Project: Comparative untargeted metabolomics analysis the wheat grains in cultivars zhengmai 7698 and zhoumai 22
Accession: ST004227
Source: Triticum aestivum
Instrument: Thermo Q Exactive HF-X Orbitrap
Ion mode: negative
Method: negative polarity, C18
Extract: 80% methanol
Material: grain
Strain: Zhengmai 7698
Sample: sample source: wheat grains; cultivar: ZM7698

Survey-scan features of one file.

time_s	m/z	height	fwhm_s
593	734.4771	1.5e6	12
593	471.3847	1.5e6	9
593	996.8223	1.4e6	20
593	826.8542	1.2e6	10
594	401.2907	2.4e6	5
594	303.2330	1.6e6	6
594	758.8671	1.5e6	12
594	581.3001	1.0e6	8
595	443.3168	4.7e6	5
595	313.0786	4.2e6	5
595	329.2697	1.1e6	5
595	149.0086	5.7e6	8
595	297.0469	2.4e6	7
595	225.0249	1.2e6	12
595	655.1597	1.2e6	4
596	446.9059	5.9e6	21
596	928.8355	2.2e6	18
596	409.3324	1.9e6	5
596	854.8306	1.1e6	22
597	792.8607	7.5e6	21
597	116.9273	6.7e6	12
597	309.2049	4.6e6	4
597	860.8480	4.5e6	20
597	650.8686	4.2e6	22
597	389.3427	3.8e6	8
597	465.3406	3.8e6	13
597	411.3483	3.0e6	5
597	283.2279	2.2e6	17
597	786.8432	1.9e6	20
597	493.3722	1.7e6	13
597	553.4993	1.7e6	11
597	630.8862	1.6e6	19
597	494.9110	1.6e6	20
597	426.9233	1.5e6	22
597	793.5472	1.4e6	14
597	714.8441	1.3e6	23
597	399.3270	1.2e6	10
597	487.3428	1.2e6	9
597	698.8731	1.1e6	21
597	121.0283	7.4e6	10
